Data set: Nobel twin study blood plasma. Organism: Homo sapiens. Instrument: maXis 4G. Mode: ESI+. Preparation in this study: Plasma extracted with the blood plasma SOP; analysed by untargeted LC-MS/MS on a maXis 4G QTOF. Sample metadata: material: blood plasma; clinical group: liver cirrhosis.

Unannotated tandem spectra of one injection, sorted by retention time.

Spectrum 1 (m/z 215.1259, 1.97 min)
79.0542 <122> 90.9014 <126> 94.0084 <104> 99.0424 <133> 113.0572 <126> 118.0662 <97> 128.0199 <126> 131.9268 <176> 143.0711 <72> 156.1018 <122> 157.0193 <129> 176.9827 <133> 182.0852 <126> 200.0911 <158> 215.1293 <999>

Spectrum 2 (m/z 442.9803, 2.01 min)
102.0516 <139> 110.0757 <135> 119.0870 <167> 123.0813 <158> 151.0858 <177> 153.0310 <167> 154.9745 <265> 191.0907 <144> 193.0808 <149> 197.1352 <186> 211.0905 <144> 224.1580 <190> 232.9866 <999> 233.9955 <149> 241.0962 <139> 280.0389 <195> 291.0754 <158> 323.2269 <153> 326.1472 <177> 362.7971 <186> 389.0181 <149> 389.2769 <195>

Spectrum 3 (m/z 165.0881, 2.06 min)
84.9540 <130> 104.0078 <104> 118.0303 <186> 124.0828 <82> 133.0347 <241> 154.0553 <156> 165.0892 <999>

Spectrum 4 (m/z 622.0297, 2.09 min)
167.9365 <39> 196.9267 <38> 204.9704 <52> 210.9153 <43> 223.9341 <32> 225.9296 <33> 227.9231 <30> 243.9287 <35> 246.9203 <44> 258.0950 <33> 267.9417 <42> 289.9380 <47> 331.9436 <37> 351.9638 <60> 371.9582 <47> 393.9716 <32> 413.9840 <38> 455.9827 <35> 475.9940 <77> 540.0057 <106> 588.9663 <50> 622.0260 <999>

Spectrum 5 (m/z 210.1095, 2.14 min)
81.0307 <58> 84.9589 <68> 86.0965 <84> 110.0201 <43> 126.9953 <103> 143.9990 <37> 150.9863 <23> 155.1049 <49> 164.0646 <60> 167.0272 <74> 168.0013 <60> 168.9975 <43> 169.0401 <89> 173.9034 <64> 176.0171 <39> 183.1482 <62> 186.9801 <113> 193.0427 <62> 193.1283 <64> 210.1117 <999>

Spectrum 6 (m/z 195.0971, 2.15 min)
79.0155 <468> 119.0894 <519> 121.0311 <291> 130.9688 <341> 135.0422 <999> 135.1142 <139> 137.0519 <215> 138.0619 <759> 141.0275 <620> 148.0767 <316> 152.9485 <632> 153.0186 <481> 177.0300 <278> 177.1281 <430>

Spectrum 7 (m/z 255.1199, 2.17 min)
85.0287 <75> 87.0437 <116> 106.0758 <122> 107.0849 <116> 120.0808 <95> 123.0369 <158> 130.1637 <92> 141.9811 <152> 163.1429 <98> 178.8871 <69> 181.0795 <158> 182.0976 <81> 184.0264 <78> 192.0755 <81> 195.0937 <78> 197.0699 <83> 203.0000 <75> 212.9924 <131> 214.9301 <81> 215.0346 <89> 237.1302 <101> 255.1211 <999>

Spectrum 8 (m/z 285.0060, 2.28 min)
117.0575 <216> 123.0430 <145> 128.9736 <153> 137.0572 <153> 145.0538 <157> 151.1485 <145> 154.0868 <171> 158.0776 <138> 167.0580 <157> 185.1456 <138> 195.9777 <134> 223.9674 <432> 225.9725 <324> 236.9891 <134> 263.9381 <160> 265.2210 <190> 265.9830 <119> 266.9881 <198> 267.9750 <999> 268.9921 <142> 283.1711 <130> 285.0045 <198>

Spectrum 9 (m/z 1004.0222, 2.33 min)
84.0779 <62> 152.0572 <89> 175.0153 <55> 235.1126 <68> 315.1525 <62> 326.1665 <62> 386.9302 <101> 411.0397 <73> 419.0643 <60> 446.8291 <52> 450.8296 <59> 468.9913 <53> 518.8889 <66> 814.7978 <55> 816.4759 <57> 837.7769 <57> 911.4183 <91> 943.3506 <53> 943.8534 <140> 943.9954 <999> 944.9896 <204> 960.9006 <62>

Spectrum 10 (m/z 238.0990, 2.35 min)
130.0665 <98> 132.0833 <58> 136.8950 <82> 139.0233 <63> 155.0385 <98> 162.9864 <51> 167.0131 <58> 167.0542 <84> 176.9581 <72> 177.8937 <58> 177.9759 <65> 182.0296 <72> 183.9921 <56> 196.9148 <84> 197.0059 <98> 205.1375 <68> 212.1636 <77> 213.9801 <65> 220.0889 <61> 221.0383 <49> 229.0052 <68> 238.1026 <999>

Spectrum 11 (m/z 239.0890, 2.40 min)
96.0879 <96> 128.9644 <91> 137.0957 <110> 139.0316 <83> 159.9724 <61> 179.0024 <124> 197.0841 <124> 239.0887 <999>

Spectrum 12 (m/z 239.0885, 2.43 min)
80.9478 <161> 127.0255 <150> 167.0007 <123> 174.9847 <165> 210.0879 <119> 213.9201 <123> 215.0246 <123> 237.1577 <138> 239.0883 <999>

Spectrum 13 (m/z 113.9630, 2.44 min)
92.9508 <88> 111.0059 <84> 113.9659 <999>

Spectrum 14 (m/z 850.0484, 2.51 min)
80.9504 <73> 164.9631 <73> 227.9280 <165> 247.0102 <75> 250.9105 <130> 299.9261 <106> 310.9508 <83> 328.9581 <73> 339.9427 <100> 410.9487 <73> 418.9756 <79> 536.2244 <79> 627.9252 <79> 675.9758 <128> 677.9872 <73> 686.9105 <71> 728.3193 <92> 808.0032 <999> 809.0153 <269> 810.0508 <165> 841.1043 <151> 843.5997 <149>

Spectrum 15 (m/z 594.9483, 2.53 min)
84.0796 <641> 86.0951 <632> 120.0792 <385> 185.0893 <733> 226.1161 <412> 236.9453 <385> 244.1296 <330> 250.1229 <330> 341.1787 <312> 342.2137 <312> 373.1846 <321> 389.1787 <312> 399.1223 <321> 419.7267 <357> 421.1632 <367> 430.1987 <357> 448.1151 <321> 491.2890 <412> 495.1338 <412> 497.9778 <321> 592.8961 <385> 594.9507 <999>

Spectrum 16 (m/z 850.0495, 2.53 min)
110.0735 <67> 129.1037 <65> 154.9939 <67> 203.1019 <77> 236.9612 <79> 297.9293 <136> 299.9240 <93> 342.9142 <116> 512.7842 <69> 562.9501 <88> 563.9717 <134> 574.2175 <70> 581.9764 <81> 670.3634 <81> 681.9897 <72> 693.9936 <113> 784.4439 <97> 807.9351 <86> 808.0012 <999> 809.0098 <197> 830.4409 <70> 844.9057 <118>

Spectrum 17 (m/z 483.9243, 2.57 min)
86.0948 <485> 130.0633 <87> 131.8741 <71> 132.1016 <999> 150.1145 <67> 159.0918 <542> 167.0208 <67> 170.0574 <95> 195.0898 <130> 255.0526 <71> 259.1548 <103> 309.1842 <79> 378.1781 <115> 393.8775 <71> 395.2152 <146> 397.1967 <74> 402.2254 <127> 418.2200 <115> 478.5740 <71> 480.7518 <84> 482.2495 <82> 482.3059 <71>

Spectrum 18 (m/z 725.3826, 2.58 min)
132.1044 <207> 150.9639 <150> 155.0940 <203> 193.0703 <162> 339.1359 <215> 347.1404 <179> 351.2408 <158> 352.1705 <150> 384.2082 <215> 396.2227 <199> 481.2412 <187> 508.6109 <162> 531.7599 <154> 553.3104 <158> 593.4168 <162> 617.2743 <175> 627.3375 <154> 639.8077 <158> 645.3726 <235> 693.2457 <154> 707.0687 <187> 725.3870 <999>

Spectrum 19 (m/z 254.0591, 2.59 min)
88.9770 <178> 108.0411 <496> 125.0902 <159> 147.0795 <239> 156.0100 <999> 160.0880 <214> 168.9248 <129> 174.0254 <178> 177.0249 <202> 209.9297 <153> 214.0060 <135> 219.2110 <196> 223.0473 <214> 229.0284 <141>

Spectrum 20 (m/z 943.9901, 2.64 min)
163.0730 <76> 197.9817 <78> 386.1132 <99> 386.6573 <97> 390.4740 <112> 450.2028 <74> 485.7142 <80> 525.2593 <80> 562.9500 <108> 610.9733 <78> 616.8228 <117> 633.2283 <91> 644.9942 <91> 712.6147 <104> 714.5084 <106> 803.4223 <78> 896.4626 <80> 897.2740 <112> 902.0134 <84> 911.5883 <97> 940.7826 <99> 943.9943 <999>

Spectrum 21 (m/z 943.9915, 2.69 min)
82.9430 <120> 127.0549 <89> 165.0631 <84> 282.8333 <84> 305.9782 <78> 324.1501 <76> 413.0767 <99> 484.8218 <84> 621.8324 <99> 667.7690 <112> 732.2557 <89> 743.8340 <105> 757.7726 <97> 776.5744 <86> 778.1000 <86> 817.3883 <78> 827.8267 <73> 853.5799 <78> 889.0299 <102> 921.9346 <89> 942.2800 <136> 943.9939 <999>

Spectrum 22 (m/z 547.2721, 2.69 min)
84.0769 <173> 86.0969 <258> 102.0563 <431> 104.0512 <159> 129.1007 <571> 130.0676 <225> 150.0931 <151> 162.0868 <159> 185.0886 <192> 206.1036 <148> 213.0859 <332> 373.1591 <145> 436.8998 <148> 522.0035 <178> 526.5121 <162> 526.9968 <453> 533.7665 <519> 534.2611 <159> 542.5154 <648> 542.7658 <999> 543.0223 <612> 543.5176 <154>

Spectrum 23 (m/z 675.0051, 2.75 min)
129.1028 <681> 134.0960 <221> 159.0726 <278> 203.0580 <238> 213.0837 <562> 228.9599 <267> 230.1452 <216> 243.1300 <233> 267.9419 <290> 284.1354 <233> 306.1356 <233> 314.1102 <244> 333.1514 <273> 339.2217 <284> 356.1697 <307> 389.1128 <261> 548.2010 <261> 620.1842 <273> 622.1458 <273> 660.1527 <256> 673.3173 <233> 675.0017 <999>

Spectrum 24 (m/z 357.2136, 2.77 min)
81.0681 <70> 83.0893 <91> 84.9584 <84> 110.0688 <75> 123.1168 <125> 143.0904 <82> 156.1050 <82> 159.0653 <544> 168.0784 <102> 176.9194 <102> 197.9742 <84> 202.1106 <208> 216.1226 <367> 217.1284 <249> 225.0690 <82> 228.1234 <106> 233.1221 <79> 250.1541 <394> 263.1675 <84> 298.1942 <113> 324.2148 <72> 357.2135 <999>

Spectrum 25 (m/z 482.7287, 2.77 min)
86.0946 <181> 110.0732 <200> 138.0641 <113> 159.0933 <103> 160.0992 <178> 171.1008 <113> 181.0630 <105> 199.0672 <159> 215.0425 <105> 225.1007 <97> 241.1189 <122> 244.9247 <95> 246.9230 <113> 271.1495 <97> 279.1263 <95> 314.1806 <130> 316.1397 <111> 350.1154 <116> 362.0984 <105> 409.0674 <95> 477.2589 <146> 482.7282 <999>

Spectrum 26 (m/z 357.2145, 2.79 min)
116.0408 <63> 123.1169 <161> 130.0606 <66> 133.0512 <62> 143.0957 <146> 152.0631 <74> 159.0645 <179> 178.0147 <63> 193.0564 <75> 200.1041 <59> 202.1071 <150> 203.1147 <87> 216.1228 <212> 227.1380 <87> 250.1098 <60> 250.1550 <358> 291.2218 <71> 335.0269 <62> 339.1884 <69> 340.1266 <74> 355.1554 <62> 357.2128 <999>

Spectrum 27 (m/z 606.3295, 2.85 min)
80.9472 <55> 159.0877 <113> 173.1256 <64> 189.0843 <79> 225.1702 <62> 228.9955 <58> 245.1867 <61> 261.9209 <58> 315.2227 <65> 347.6939 <64> 397.1919 <55> 407.2478 <166> 422.7285 <82> 431.7213 <63> 484.2384 <86> 531.7690 <122> 540.7825 <83> 541.2747 <68> 543.0137 <72> 566.3038 <68> 594.3423 <62> 606.3316 <999>

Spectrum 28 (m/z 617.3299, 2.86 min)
186.9603 <473> 207.9866 <336> 208.9834 <305> 217.9215 <297> 254.9218 <663> 285.1260 <412> 289.9490 <328> 290.0150 <305> 290.9275 <511> 351.9647 <343> 352.9464 <343> 374.1935 <359> 413.9846 <473> 435.9931 <313> 470.0862 <313> 494.0097 <336> 508.9504 <320> 533.3043 <343> 540.0081 <999> 578.1994 <442> 578.2811 <351> 612.3041 <404>

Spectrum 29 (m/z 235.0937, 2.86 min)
96.0875 <79> 117.0918 <62> 119.0017 <67> 123.0932 <124> 131.0067 <94> 132.8419 <32> 150.8984 <79> 152.9862 <94> 155.0860 <64> 163.0062 <40> 166.9483 <136> 193.0415 <64> 194.9985 <79> 198.1217 <42> 214.0120 <102> 235.0942 <999>

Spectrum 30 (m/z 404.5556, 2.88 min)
86.0949 <848> 98.9754 <132> 110.0734 <230> 112.0880 <126> 129.1120 <161> 130.0653 <321> 132.1025 <999> 139.0070 <126> 150.0565 <123> 159.0886 <176> 160.0953 <192> 182.9908 <158> 210.1590 <176> 225.1657 <192> 226.1726 <129> 229.9607 <145> 245.1857 <306> 294.1098 <132> 297.6741 <145> 309.6707 <139> 322.8269 <246> 379.2030 <126>

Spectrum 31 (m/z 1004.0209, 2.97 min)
118.9679 <55> 136.0713 <69> 175.0353 <97> 237.1337 <69> 251.1255 <61> 308.2058 <71> 341.0200 <79> 468.2313 <63> 493.2290 <63> 562.2553 <57> 673.8074 <55> 690.9753 <55> 691.7301 <71> 707.8510 <59> 720.0566 <79> 731.4969 <55> 809.9525 <95> 854.7377 <65> 943.9872 <999> 944.9903 <299> 986.0086 <127> 1001.4041 <71>

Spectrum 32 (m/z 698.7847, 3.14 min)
120.0788 <280> 166.0846 <146> 177.0873 <999> 240.1220 <219> 268.0181 <161> 279.2131 <161> 313.7747 <192> 324.1516 <373> 350.0994 <169> 389.1928 <154> 398.0479 <142> 407.0979 <161> 484.9183 <165> 522.2184 <265> 536.3509 <169> 560.7542 <165> 578.9233 <146> 602.7374 <150> 605.8189 <158> 611.2621 <177> 659.9969 <146> 679.5839 <150>

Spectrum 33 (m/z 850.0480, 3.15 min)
161.0342 <101> 245.9364 <76> 310.9679 <76> 329.0166 <86> 333.8134 <122> 429.9516 <84> 457.1693 <84> 462.0623 <76> 504.1418 <107> 564.5135 <101> 602.1469 <78> 675.9670 <135> 693.9946 <78> 696.9714 <112> 739.3923 <101> 755.5374 <89> 794.6309 <78> 807.8445 <93> 808.0021 <999> 808.9957 <154> 813.6626 <84> 850.0449 <185>

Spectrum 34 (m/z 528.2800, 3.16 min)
86.0959 <999> 110.0713 <180> 132.1028 <262> 167.0822 <84> 173.1281 <73> 245.1912 <115> 251.1544 <113> 271.0920 <86> 274.9889 <77> 306.1164 <77> 316.1352 <91> 356.0022 <84> 397.6840 <210> 437.2247 <100> 440.7607 <75> 448.7438 <95> 453.7375 <98> 454.2318 <210> 461.2393 <78> 519.0078 <87> 526.2231 <80> 528.2794 <160>

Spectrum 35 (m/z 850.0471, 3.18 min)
159.0938 <96> 166.0829 <110> 183.9478 <94> 223.9376 <105> 299.9241 <160> 344.9344 <127> 484.1981 <129> 494.0780 <135> 502.7248 <102> 547.1455 <102> 556.1884 <107> 568.6903 <140> 588.6978 <113> 606.8862 <116> 624.0707 <99> 675.9966 <204> 752.9064 <96> 778.7489 <135> 807.9987 <999> 808.9971 <190> 832.6263 <94> 850.0529 <553>

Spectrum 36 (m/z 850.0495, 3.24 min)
227.9187 <121> 236.9595 <103> 246.9270 <62> 247.9175 <76> 296.0949 <67> 317.9381 <66> 328.9697 <62> 341.9198 <64> 376.7435 <71> 376.8524 <62> 433.4409 <62> 451.9487 <108> 468.2386 <66> 527.7786 <67> 574.4753 <75> 691.0284 <80> 803.5988 <80> 807.9363 <126> 808.0043 <999> 809.0031 <78> 817.8392 <66> 850.0527 <156>

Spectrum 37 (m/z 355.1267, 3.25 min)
131.0002 <110> 149.0203 <146> 171.0975 <110> 180.1141 <140> 198.9496 <92> 200.0211 <104> 201.0449 <98> 221.1152 <98> 223.0924 <98> 244.1688 <83> 250.8615 <98> 253.9721 <134> 263.8871 <86> 269.0273 <101> 270.9303 <86> 274.0218 <110> 295.1515 <83> 315.9497 <92> 323.0978 <458> 325.1184 <125> 339.2034 <104> 355.1295 <999>

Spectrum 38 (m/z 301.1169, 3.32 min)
169.0812 <178> 182.0862 <108> 184.1770 <113> 191.0770 <113> 197.0718 <151> 198.0808 <159> 200.0034 <100> 204.1076 <102> 208.0631 <113> 210.0670 <108> 210.9289 <129> 212.0876 <167> 225.0652 <135> 226.0748 <315> 241.0967 <226> 255.1085 <178> 265.1877 <102> 282.0416 <116> 282.8642 <118> 283.1085 <999> 284.1082 <154> 299.1403 <197>

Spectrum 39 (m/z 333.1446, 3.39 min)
85.0277 <68> 145.0869 <65> 174.0908 <100> 181.0881 <65> 188.0668 <62> 212.1039 <97> 214.1097 <74> 216.1035 <75> 227.1148 <123> 231.1061 <76> 241.0942 <74> 242.1025 <83> 255.1132 <411> 256.1164 <89> 291.1357 <111> 297.1214 <74> 300.8218 <61> 301.1169 <717> 302.1155 <87> 302.1449 <70> 303.1305 <61> 333.1481 <999>

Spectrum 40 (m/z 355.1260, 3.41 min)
85.0253 <45> 126.9714 <61> 143.9984 <69> 163.0349 <47> 173.0728 <52> 182.9906 <66> 185.1351 <55> 195.2083 <49> 217.0327 <66> 237.0241 <50> 239.0564 <57> 267.2441 <90> 275.0557 <47> 279.1058 <139> 295.1087 <59> 312.0158 <78> 323.1000 <952> 324.1034 <279> 325.1131 <57> 326.1062 <57> 353.0055 <66> 355.1283 <999>

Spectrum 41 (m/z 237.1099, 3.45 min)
101.0187 <114> 125.9585 <102> 135.0540 <110> 137.1094 <97> 147.0423 <127> 155.0031 <127> 160.9971 <182> 171.0090 <140> 175.0298 <106> 177.0886 <648> 178.1250 <199> 181.0227 <148> 181.0886 <144> 184.9521 <102> 192.0751 <106> 196.9213 <169> 217.0057 <110> 224.9345 <114> 225.1223 <127> 231.8657 <140> 232.0514 <220> 237.1070 <999>

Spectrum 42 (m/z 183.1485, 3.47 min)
85.0630 <121> 88.9321 <219> 97.9667 <121> 113.9650 <173> 114.9598 <112> 116.9701 <94> 118.9481 <103> 123.0817 <285> 124.0820 <106> 127.0723 <128> 131.9642 <103> 133.9755 <222> 140.9519 <115> 141.9603 <498> 153.0400 <109> 154.0825 <97> 156.1377 <999> 157.1362 <228> 159.9408 <100> 159.9693 <844> 165.1038 <125> 183.1463 <808>

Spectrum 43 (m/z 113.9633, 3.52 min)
83.0601 <43> 84.0879 <25> 85.0625 <62> 86.9737 <61> 90.9485 <36> 100.9417 <54> 102.9855 <20> 113.9630 <999>

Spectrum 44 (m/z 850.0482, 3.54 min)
220.9528 <105> 227.9276 <175> 228.9108 <243> 246.9182 <105> 247.9043 <108> 248.9161 <172> 327.3403 <120> 359.9440 <141> 431.7689 <123> 449.9476 <175> 452.9686 <138> 453.4150 <117> 462.8909 <154> 594.1108 <108> 639.8590 <154> 675.9999 <289> 713.4638 <178> 792.6287 <141> 808.0015 <999> 808.9987 <424> 846.4789 <151> 850.0462 <314>

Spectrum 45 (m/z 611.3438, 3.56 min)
211.1200 <236> 248.0571 <163> 283.9785 <163> 284.1329 <193> 299.1287 <167> 301.1528 <266> 303.2013 <184> 343.1376 <167> 343.1639 <334> 344.1703 <407> 345.1626 <309> 377.2606 <201> 429.1064 <214> 456.2721 <167> 468.2401 <197> 469.2455 <454> 513.1353 <167> 533.2596 <189> 593.3378 <635> 594.3325 <214> 609.7223 <206> 611.3411 <999>

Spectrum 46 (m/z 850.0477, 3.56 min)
173.0813 <93> 175.9829 <86> 186.0331 <67> 195.9609 <57> 227.9254 <100> 228.9143 <83> 296.1539 <58> 315.0277 <76> 317.9334 <69> 319.9484 <88> 355.0060 <64> 357.1373 <88> 359.9442 <58> 368.8244 <60> 378.9106 <70> 543.9566 <70> 589.8896 <69> 808.0033 <999> 809.0072 <124> 810.0090 <107> 847.6904 <60> 850.0495 <246>

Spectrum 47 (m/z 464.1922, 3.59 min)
115.0593 <45> 136.0744 <45> 137.0572 <89> 163.1772 <41> 175.0748 <84> 191.9279 <36> 203.0716 <564> 204.0787 <70> 208.1234 <45> 226.9491 <53> 235.8717 <37> 284.1186 <40> 288.1594 <999> 288.2016 <44> 289.1626 <263> 290.1645 <63> 295.1532 <36> 302.2897 <41> 312.8811 <36> 430.3044 <37> 462.2731 <44> 464.1931 <585>

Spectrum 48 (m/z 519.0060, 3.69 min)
121.0989 <184> 126.0213 <599> 129.1027 <152> 156.0958 <221> 197.1296 <189> 208.0648 <161> 213.1675 <180> 216.9824 <152> 223.1178 <203> 229.8120 <170> 246.9961 <161> 282.9955 <175> 321.9264 <198> 351.0186 <184> 398.9001 <166> 410.6576 <299> 462.2605 <350> 480.2733 <189> 487.4283 <198> 498.4917 <999> 507.4997 <898> 507.9958 <157>

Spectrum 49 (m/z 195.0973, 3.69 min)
80.9513 <173> 95.0830 <226> 110.0720 <486> 113.9631 <146> 133.0861 <480> 135.0421 <673> 138.0663 <160> 139.9764 <200> 149.9842 <353> 152.9326 <200> 155.0240 <300> 164.0560 <220> 166.0918 <326> 195.0944 <999>

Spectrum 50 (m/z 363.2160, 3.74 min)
82.9447 <71> 83.0434 <93> 97.0649 <141> 98.0665 <69> 121.0658 <383> 149.1000 <99> 155.0831 <106> 171.1121 <106> 194.1157 <76> 225.1743 <71> 232.9098 <99> 269.1877 <73> 281.0524 <78> 283.0558 <93> 301.0712 <93> 309.1764 <86> 327.1974 <171> 328.2013 <74> 345.2112 <86> 361.1764 <108> 361.2531 <80> 363.2204 <999>

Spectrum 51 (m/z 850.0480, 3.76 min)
154.9952 <113> 182.9669 <103> 286.6911 <119> 319.9337 <173> 341.8379 <105> 367.4471 <103> 405.7069 <103> 444.8402 <103> 460.0946 <105> 487.4362 <97> 548.2509 <113> 624.7874 <151> 632.5368 <159> 656.1229 <100> 675.8807 <119> 675.9810 <316> 698.1076 <130> 746.9017 <113> 769.0808 <97> 807.9985 <999> 809.0012 <194> 850.0438 <211>

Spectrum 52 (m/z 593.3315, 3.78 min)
164.0667 <105> 165.0730 <70> 184.0770 <74> 206.8557 <69> 225.1372 <99> 227.1000 <69> 261.0156 <88> 269.1270 <135> 271.1415 <191> 285.1572 <220> 297.1552 <88> 329.1577 <69> 332.7106 <83> 343.1643 <566> 344.1731 <873> 468.2411 <139> 469.2666 <119> 495.9305 <79> 564.8255 <78> 590.7699 <70> 591.3327 <150> 593.3354 <999>

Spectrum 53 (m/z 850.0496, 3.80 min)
104.1053 <119> 104.9915 <102> 121.0256 <107> 135.9758 <117> 183.1097 <112> 357.6834 <109> 442.9948 <99> 471.9815 <94> 477.0868 <117> 544.2910 <99> 560.2417 <99> 675.9681 <131> 694.1933 <99> 806.0705 <124> 807.4812 <102> 807.5607 <99> 807.9973 <999> 808.9389 <102> 809.0084 <230> 843.7308 <99> 844.2814 <126> 850.0595 <461>

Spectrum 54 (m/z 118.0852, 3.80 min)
76.9242 <71> 86.9991 <73> 97.9710 <32> 118.0866 <999>

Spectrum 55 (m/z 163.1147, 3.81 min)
77.0052 <132> 78.9287 <107> 79.0204 <312> 84.9584 <144> 101.0408 <132> 115.0559 <49> 145.9478 <119> 149.0623 <132> 152.9826 <107> 163.1175 <999>

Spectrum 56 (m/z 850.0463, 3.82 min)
84.0398 <94> 102.0534 <96> 153.0033 <101> 175.9887 <159> 181.0832 <99> 208.1311 <108> 215.1371 <89> 312.9723 <104> 366.2174 <94> 395.2471 <91> 465.4081 <116> 563.9608 <104> 588.6162 <116> 637.1777 <120> 638.9346 <144> 675.9775 <214> 773.1718 <94> 784.1016 <99> 808.0037 <999> 808.9980 <128> 846.7007 <94> 846.9523 <94>

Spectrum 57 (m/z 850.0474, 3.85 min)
107.9636 <80> 173.9922 <89> 213.0865 <118> 248.9147 <169> 339.9330 <106> 390.9186 <97> 449.9450 <140> 451.9490 <92> 542.3139 <125> 617.9360 <89> 622.8683 <89> 675.9833 <164> 696.0002 <87> 696.2306 <84> 714.7379 <82> 748.9411 <84> 763.9173 <89> 767.4053 <87> 808.0009 <999> 809.0056 <241> 824.9918 <87> 850.0506 <106>

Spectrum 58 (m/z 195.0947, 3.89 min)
82.9441 <462> 135.0439 <999> 136.0378 <451> 136.0564 <526> 136.9596 <344> 137.0450 <473> 138.0628 <322> 139.0696 <440> 149.1327 <387> 155.0246 <440> 176.9520 <172> 177.0031 <505>

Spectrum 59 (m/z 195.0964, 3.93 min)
89.0562 <233> 98.9941 <632> 131.9760 <399> 135.0421 <865> 135.0750 <366> 137.0899 <466> 138.0622 <999> 150.8972 <749> 154.9681 <549> 155.0312 <500> 168.0701 <616>

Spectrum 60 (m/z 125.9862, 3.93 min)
84.9588 <999>
